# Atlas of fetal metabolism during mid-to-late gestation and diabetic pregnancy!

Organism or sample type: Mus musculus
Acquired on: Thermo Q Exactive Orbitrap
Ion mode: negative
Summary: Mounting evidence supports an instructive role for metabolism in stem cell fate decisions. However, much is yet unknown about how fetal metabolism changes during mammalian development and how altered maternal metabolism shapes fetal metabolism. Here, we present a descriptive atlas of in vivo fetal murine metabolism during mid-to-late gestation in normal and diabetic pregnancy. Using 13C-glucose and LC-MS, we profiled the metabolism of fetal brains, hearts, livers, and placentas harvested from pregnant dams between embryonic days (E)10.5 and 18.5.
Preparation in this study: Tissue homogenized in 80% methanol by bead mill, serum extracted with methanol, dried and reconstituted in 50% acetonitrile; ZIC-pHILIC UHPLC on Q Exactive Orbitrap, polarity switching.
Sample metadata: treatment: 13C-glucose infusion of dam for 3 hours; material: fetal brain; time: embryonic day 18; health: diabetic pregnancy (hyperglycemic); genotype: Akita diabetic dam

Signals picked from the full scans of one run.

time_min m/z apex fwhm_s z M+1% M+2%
10.76 193.0328 2.0e4 21 - - -
10.76 88.0105 1.9e4 24 - - -
10.76 215.0080 1.8e4 31 - - -
10.76 214.0041 1.8e4 24 - - -
10.76 310.9776 1.7e4 31 - - -
10.76 234.9830 1.6e4 31 - - -
10.76 388.0076 1.4e4 14 - - -
10.76 246.9764 1.4e4 24 - - -
10.82 604.0685 2.1e5 21 1 38 28
10.82 262.0563 1.1e5 21 1 15 -
10.82 190.9472 1.0e5 14 - - -
10.82 366.0256 9.8e4 17 1 18 12
10.82 607.0782 4.1e4 21 1 59 -
10.82 191.9501 3.3e4 24 - - -
10.82 192.9527 2.9e4 24 - - -
10.82 610.0884 2.3e4 17 - - -
10.82 191.0554 2.3e4 17 - - -
10.82 301.5308 2.3e4 14 - - -
10.82 217.0148 1.4e4 14 - - -
10.88 175.0237 1.5e5 21 - - -
10.88 205.0343 9.3e4 21 - - -
10.88 341.9979 7.2e4 28 1 35 21
10.88 94.9916 7.0e4 71 - - -
10.88 247.0090 2.5e4 21 - - -
10.88 189.1239 2.1e4 17 - - -
10.88 361.9735 1.5e4 45 - - -
10.88 238.9098 1.3e4 67 - - -
10.93 481.9761 1.2e5 28 1 11 -
10.93 183.0288 9.9e4 76 - - -
10.93 251.4691 6.7e4 28 2 19 -
10.93 345.0081 5.1e4 35 - - -
10.93 404.1302 4.4e4 21 - - -
10.93 152.9257 3.7e4 181 - - -
10.93 503.9438 3.4e4 31 - - -
10.93 244.0457 2.5e4 24 - - -
10.93 95.0036 2.0e4 205 - - -
10.93 264.9749 1.5e4 21 - - -
10.93 264.0178 1.4e4 21 - - -
10.93 191.9900 1.4e4 31 - - -
10.99 118.9502 7.3e4 178 - - -
10.99 525.0179 4.1e4 17 - - -
10.99 252.9238 3.6e4 66 - - -
10.99 273.0229 1.2e4 17 - - -
11.05 131.0813 2.3e5 28 1 8 -
11.05 462.0659 2.3e5 17 1 42 21
11.05 230.5290 1.4e5 17 2 38 -
11.05 305.0473 4.2e4 25 - - -
11.05 484.0480 3.9e4 21 1 35 23
11.05 189.0722 3.6e4 24 - - -
11.05 231.5325 3.2e4 17 - - -
11.05 251.0407 3.2e4 21 - - -
11.05 286.0674 2.2e4 17 - - -
11.05 171.0739 2.0e4 28 - - -
11.05 326.0598 1.8e4 14 - - -
11.05 205.0500 1.6e4 28 - - -
11.05 364.9839 1.4e4 39 - - -
11.05 271.0222 1.4e4 24 - - -
11.05 251.0278 1.3e4 17 - - -
11.11 432.9699 1.6e4 21 - - -
11.17 304.0604 1.2e5 18 - - -
11.17 422.0867 8.3e4 21 1 22 -
11.17 248.0228 5.5e4 35 1 29 19
11.17 370.0196 3.9e4 28 - - -
11.17 432.1249 3.1e4 21 - - -
11.17 214.9387 1.3e4 73 - - -
11.17 161.9925 1.2e4 110 - - -
11.17 368.9985 1.2e4 31 - - -
11.22 224.9149 4.0e4 77 - - -
11.22 411.0889 3.3e4 63 - - -
11.22 204.0324 2.1e4 31 - - -
11.22 208.9338 2.0e4 80 - - -
11.28 136.9608 4.2e4 130 - - -
11.28 138.9402 3.1e4 97 - - -
11.28 196.9278 2.8e4 80 - - -
11.28 94.9695 2.2e4 31 - - -
11.28 310.9015 2.1e4 63 - - -
11.28 187.1193 1.8e4 24 - - -
11.28 240.8892 1.2e4 60 - - -
11.34 158.9428 6.5e4 87 - - -
11.34 176.9410 5.3e4 77 - - -
11.34 136.9483 5.2e4 100 - - -
11.34 320.9774 2.9e4 17 - - -
11.34 134.9718 2.3e4 63 - - -
11.34 286.0126 2.2e4 87 - - -
11.34 174.9167 1.4e4 77 - - -
11.34 264.9079 1.4e4 63 - - -
11.34 386.0328 1.4e4 18 - - -
11.40 159.1127 4.4e4 25 - - -
11.40 192.9185 3.3e4 87 - - -
11.40 116.9816 1.8e4 32 - - -
11.40 360.9578 1.4e4 52 - - -
11.40 279.0722 1.3e4 21 - - -
11.40 297.1524 1.3e4 83 - - -
11.46 240.8701 1.6e5 28 - - -
11.46 238.8694 1.2e5 28 - - -
11.46 237.8705 1.1e5 28 - - -
11.46 360.9699 7.5e4 59 - - -
11.46 182.8961 7.0e4 25 - - -
11.46 242.8722 6.8e4 28 - - -
11.46 239.8707 6.4e4 28 - - -
11.46 168.9897 6.1e4 21 - - -
11.46 302.0512 6.1e4 21 - - -
11.46 318.8476 3.1e4 28 - - -
11.46 162.8921 3.0e4 32 - - -
11.46 315.8477 2.1e4 28 - - -
11.46 160.8913 1.9e4 25 - - -
11.46 382.9520 1.7e4 32 - - -
11.46 172.9162 1.5e4 59 - - -
11.46 156.8936 1.4e4 28 - - -
11.46 314.8472 1.4e4 32 - - -
11.46 242.9133 1.2e4 60 - - -
11.51 234.8714 9.6e4 28 - - -
11.51 236.8697 6.2e4 28 - - -
11.51 206.0458 5.6e4 97 - - -
11.51 316.8468 2.5e4 32 - - -
11.51 312.8488 2.1e4 28 - - -
11.51 184.9524 2.1e4 104 - - -
11.51 159.8927 1.8e4 25 - - -
11.51 289.0094 1.7e4 18 - - -
11.51 320.8499 1.7e4 28 - - -
11.51 317.8478 1.6e4 25 - - -
11.58 173.0080 1.7e5 21 - - -
11.58 601.0092 3.5e4 21 - - -
11.58 237.0067 2.9e4 14 - - -
11.58 268.0707 2.5e4 73 - - -
11.58 622.9911 1.3e4 18 - - -
11.63 497.0644 6.0e4 21 - - -
11.63 228.9312 3.4e4 63 - - -
11.63 202.9419 2.1e4 76 - - -
11.63 258.8913 1.6e4 70 - - -
11.63 150.9367 1.3e4 66 - - -
11.63 76.9900 1.3e4 120 - - -
11.69 543.9500 1.8e5 32 1 26 17
11.69 94.9916 8.3e4 39 - - -
11.69 271.4724 7.8e4 32 2 26 -
11.69 565.9312 3.0e4 28 - - -
11.69 132.9830 2.6e4 70 - - -
11.69 229.9535 1.9e4 80 - - -
11.69 214.9329 1.6e4 56 - - -
11.69 188.9536 1.5e4 46 - - -
11.69 641.9257 1.4e4 21 - - -
11.69 559.9282 1.3e4 25 - - -
11.69 156.0038 1.2e4 14 - - -
11.75 140.9643 1.1e5 73 1 14 16
11.75 180.9570 6.2e4 59 - - -
11.75 222.9144 5.4e4 66 - - -
11.75 204.9123 3.5e4 73 - - -
11.75 246.9292 3.2e4 53 - - -
11.75 158.9748 2.1e4 73 - - -
11.75 220.9355 2.1e4 87 - - -
11.75 290.0287 1.6e4 73 - - -
11.75 272.0183 1.3e4 73 - - -
11.75 312.0105 1.3e4 60 - - -
11.81 156.9419 1.2e5 80 - - -
11.81 235.9529 4.9e4 56 - - -
11.81 328.9243 4.4e4 83 1 23 -
11.81 254.9187 2.6e4 70 - - -
11.81 148.9606 2.4e4 66 - - -
11.81 194.9392 2.3e4 76 - - -
11.81 350.8598 1.6e4 37 - - -
11.81 314.8858 1.6e4 80 - - -
11.81 236.9207 1.5e4 73 - - -
11.81 152.9699 1.4e4 60 - - -
11.81 206.9365 1.4e4 63 - - -
11.81 194.9512 1.3e4 53 - - -
11.87 122.9662 1.4e5 90 - - -
11.87 232.9239 9.6e4 76 - - -
11.87 188.9383 8.7e4 70 - - -
11.87 140.9768 5.5e4 83 - - -
11.87 250.9471 5.4e4 80 - - -
11.87 250.0361 4.8e4 100 - - -
11.87 166.9562 4.2e4 100 - - -
11.87 206.9488 3.0e4 66 - - -
11.87 298.9129 2.6e4 76 - - -
11.87 233.9235 1.8e4 69 - - -
11.87 345.1271 1.7e4 24 - - -
11.93 272.8827 1.3e5 37 - - -
11.93 173.9564 9.2e4 76 1 14 -
11.93 323.1452 9.0e4 27 1 13 -
11.93 174.9536 6.2e4 72 - - -
11.93 182.9302 3.8e4 24 - - -
11.93 273.8826 2.8e4 37 - - -
11.93 290.8932 2.7e4 31 - - -
11.93 143.9142 1.9e4 44 - - -
11.93 485.1976 1.5e4 21 - - -
11.93 274.8800 1.5e4 30 - - -
11.93 153.0656 1.5e4 27 - - -
11.93 83.9928 1.2e4 70 - - -
11.98 195.9048 1.6e5 37 1 9 -
11.98 154.9460 1.2e5 76 - - -
11.98 117.9273 1.1e5 37 1 8 -
11.98 192.9104 6.0e4 37 - - -
11.98 196.9021 4.1e4 34 - - -
11.98 309.0524 4.0e4 23 - - -
11.98 265.0448 3.3e4 23 - - -
11.98 343.0626 2.3e4 41 - - -
11.98 357.0261 1.8e4 20 - - -
11.98 351.0089 1.7e4 20 - - -
11.98 305.0364 1.6e4 20 - - -
11.98 95.0043 1.4e4 30 - - -
11.98 327.0310 1.4e4 17 - - -
12.04 94.9916 9.1e4 17 - - -
12.04 291.0546 7.0e4 20 - - -
12.04 285.0376 6.4e4 26 - - -
12.04 287.0384 5.9e4 23 - - -
12.04 306.1664 5.8e4 23 - - -
12.04 321.0586 5.1e4 13 - - -
12.04 244.1658 3.1e4 23 - - -
12.04 690.0573 2.5e4 23 1 56 -
12.04 281.0214 2.1e4 23 - - -
12.04 476.1439 1.9e4 17 - - -
12.04 379.0416 1.7e4 20 - - -
12.04 328.0577 1.7e4 103 - - -
12.04 307.0279 1.5e4 17 - - -
12.04 278.9200 1.4e4 110 - - -
12.04 116.9194 1.3e4 16 - - -
12.09 203.0877 2.2e5 26 1 10 13
12.09 229.0797 1.9e5 20 1 7 -
12.09 219.0654 1.6e5 23 - - -
12.09 154.0608 1.1e5 20 - - -
12.09 118.0495 1.0e5 23 - - -
12.09 241.0854 1.0e5 20 - - -
12.09 371.1753 9.4e4 16 1 23 -
12.09 182.8982 9.1e4 41 - - -
12.09 433.1436 7.7e4 16 - - -
12.09 269.0725 6.7e4 20 - - -
12.09 243.0806 6.6e4 26 - - -
12.09 411.1491 6.4e4 16 - - -
12.09 413.1312 5.7e4 20 - - -
12.09 419.1491 5.1e4 16 - - -
12.09 223.0871 5.0e4 26 - - -
12.09 334.1410 5.0e4 20 - - -
12.09 351.1821 5.0e4 20 - - -
12.09 114.9327 4.9e4 37 - - -
12.09 397.0397 4.8e4 20 - - -
12.09 397.1669 4.7e4 13 - - -
12.09 269.0603 3.5e4 26 - - -
12.09 281.0303 3.4e4 17 - - -
12.09 184.8936 3.1e4 57 - - -
12.09 276.9313 2.9e4 99 - - -
12.09 329.1587 2.7e4 13 - - -
12.09 453.1240 2.6e4 20 - - -
12.09 385.0150 2.5e4 17 - - -
12.09 437.1470 2.4e4 16 - - -
12.09 94.9549 2.3e4 37 - - -
12.09 579.2364 2.3e4 13 - - -
12.09 156.0654 2.3e4 132 - - -
12.09 201.0325 2.0e4 16 - - -
12.09 380.1758 2.0e4 13 - - -
12.09 301.0644 1.9e4 23 - - -
12.09 325.1609 1.9e4 13 - - -
12.09 565.2400 1.8e4 16 - - -
12.09 127.0499 1.6e4 45 - - -
12.09 308.0986 1.5e4 13 - - -
12.09 201.0638 1.5e4 13 - - -
12.09 455.1261 1.5e4 13 - - -
12.09 116.9411 1.5e4 27 - - -
12.09 405.1507 1.4e4 13 - - -
12.09 116.8938 1.4e4 30 - - -
12.09 201.0868 1.4e4 17 - - -
12.09 235.1207 1.4e4 27 - - -
12.09 411.1676 1.4e4 13 - - -
12.09 99.9243 1.3e4 27 - - -
12.09 245.0781 1.2e4 17 - - -
12.09 94.9760 1.2e4 24 - - -
12.15 331.1829 2.2e5 16 1 21 13
12.15 145.0784 1.8e5 16 - - -
12.15 145.0909 1.4e5 16 - - -
12.15 145.0921 1.2e5 13 - - -
12.15 145.1421 1.1e5 20 - - -
12.15 146.0940 1.0e5 16 - - -
12.15 291.2033 1.0e5 16 - - -
12.15 251.0619 9.6e4 20 - - -
12.15 353.1774 9.3e4 16 - - -
12.15 347.1604 9.1e4 16 - - -
12.15 115.9193 8.9e4 20 - - -
12.15 356.1855 7.0e4 16 - - -
12.15 238.1270 6.4e4 86 - - -
12.15 459.2777 5.3e4 16 - - -
12.15 243.0743 5.0e4 16 - - -
12.15 145.0892 4.8e4 13 - - -
12.15 145.1199 4.3e4 13 - - -
12.15 293.1754 4.1e4 37 - - -
12.15 340.1830 3.9e4 16 - - -
12.15 212.0880 3.8e4 26 - - -
12.15 427.1267 3.6e4 16 - - -
12.15 145.0856 3.4e4 16 - - -
12.15 267.0359 3.3e4 17 - - -
12.15 118.9255 3.2e4 30 - - -
12.15 515.2469 3.1e4 13 - - -
12.15 245.0538 3.0e4 20 - - -
12.15 381.2022 2.9e4 39 - - -
12.15 145.1061 2.7e4 13 - - -
12.15 100.9322 2.5e4 16 - - -
12.15 479.2766 2.4e4 13 - - -
12.15 417.1540 2.3e4 16 - - -
12.15 199.0687 2.3e4 16 - - -
12.15 581.2170 2.2e4 13 - - -
12.15 252.0811 2.1e4 20 - - -
12.15 165.0630 1.9e4 13 - - -
12.15 188.0919 1.9e4 86 - - -
12.15 170.0811 1.5e4 400 - - -
12.15 138.9862 1.4e4 178 - - -
12.15 158.0810 1.4e4 224 - - -
12.15 164.0340 1.3e4 31 - - -
12.15 240.1428 1.2e4 83 - - -
12.20 245.0228 7.1e4 20 - - -
12.20 457.0191 4.4e4 20 - - -
12.20 238.1077 3.2e4 99 - - -
12.20 345.0590 2.7e4 16 - - -
12.20 336.8976 2.6e4 83 - - -
12.20 185.0771 2.0e4 23 - - -
12.20 139.0057 2.0e4 96 - - -
12.20 226.1077 1.6e4 37 - - -
12.20 116.9137 1.5e4 27 - - -
12.20 201.0758 1.3e4 83 - - -
12.20 190.0347 1.2e4 20 - - -
12.26 440.0202 1.4e5 26 - - -
12.26 110.0230 9.7e4 10 - - -
12.26 510.1155 8.2e4 13 1 40 -
12.26 504.1136 7.1e4 19 - - -
12.26 462.0034 6.1e4 16 - - -
12.26 526.0946 5.8e4 13 - - -
12.26 461.9886 4.8e4 22 - - -
12.26 510.1312 4.5e4 13 - - -
12.26 553.1319 4.3e4 26 - - -
12.26 113.0594 1.2e4 374 - - -
12.31 364.0255 2.1e5 29 1 11 -
12.31 488.1360 1.3e5 19 1 30 -
12.31 358.0176 1.1e5 26 1 15 -
12.31 182.9343 9.9e4 46 - - -
12.31 194.0287 8.6e4 29 - - -
12.31 490.1240 6.3e4 19 - - -
12.31 707.0713 4.6e4 19 - - -
12.31 209.0082 4.0e4 19 - - -
12.31 237.0908 1.4e4 283 - - -
12.36 137.5312 1.5e5 16 - - -
12.36 80.0155 1.5e5 19 - - -
12.36 685.0948 1.4e5 22 1 24 -
12.36 284.0404 1.3e5 19 - - -
12.36 679.0801 1.2e5 16 1 28 -
12.36 502.0118 1.2e5 22 1 19 -
12.36 196.0604 1.1e5 19 - - -
12.36 531.1487 8.9e4 26 1 25 -
12.36 701.0607 8.0e4 22 1 19 -
12.36 440.0074 7.6e4 26 1 19 -
12.36 665.0906 7.6e4 13 - - -
12.36 182.9552 6.9e4 204 - - -
12.36 150.5208 6.3e4 16 - - -
12.36 852.2177 5.9e4 13 - - -
12.36 761.0884 4.5e4 16 - - -
12.36 73.6803 4.4e4 13 - - -
12.36 184.9885 3.8e4 76 - - -
12.36 159.5486 3.8e4 16 - - -
12.36 107.5207 3.4e4 13 - - -
12.36 379.9999 3.4e4 26 - - -
12.36 159.5043 3.1e4 13 - - -
12.36 129.0276 3.1e4 13 - - -
12.36 874.1979 3.0e4 16 - - -
12.36 346.0577 2.9e4 19 - - -
12.36 75.5129 2.7e4 16 - - -
12.36 213.0632 2.4e4 13 - - -
12.36 89.0414 2.2e4 463 - - -
12.36 510.5541 2.2e4 12 - - -
12.36 73.6793 2.1e4 16 - - -
12.36 281.2673 1.9e4 56 - - -
12.36 100.0388 1.9e4 29 - - -
12.36 172.0239 1.8e4 26 - - -
12.36 80.2664 1.8e4 13 - - -
12.36 281.2484 1.7e4 39 - - -
12.36 241.2166 1.7e4 226 - - -
12.36 250.1442 1.5e4 129 - - -
12.36 185.1171 1.5e4 29 - - -
12.36 629.1261 1.5e4 19 - - -
12.36 521.5466 1.4e4 19 - - -
12.36 116.9057 1.3e4 115 - - -
12.36 125.0230 1.3e4 32 - - -
12.41 342.0312 1.9e5 26 1 24 15
12.41 319.9924 1.7e5 16 - - -
12.41 984.1808 1.5e5 13 1 43 -
12.41 172.0603 1.5e5 19 - - -
12.41 320.0868 1.4e5 19 - - -
12.41 71.2378 1.3e5 13 - - -
12.41 358.0083 1.1e5 26 1 15 -
12.41 182.9910 1.1e5 76 - - -
12.41 380.0281 9.7e4 19 - - -
12.41 302.0689 7.7e4 19 - - -
12.41 320.0924 7.3e4 19 - - -
12.41 398.0382 6.9e4 22 - - -
12.41 302.0654 6.8e4 19 - - -
12.41 173.0079 6.7e4 22 - - -
12.41 423.0384 6.5e4 22 - - -
12.41 301.9098 6.2e4 16 - - -
12.41 362.0176 4.6e4 19 - - -
12.41 362.0299 4.0e4 26 - - -
12.41 71.2367 3.6e4 13 - - -
12.41 417.9919 3.5e4 16 - - -
12.41 501.0157 3.4e4 19 - - -
12.41 91.2427 3.1e4 13 - - -
12.41 86.0229 2.9e4 23 - - -
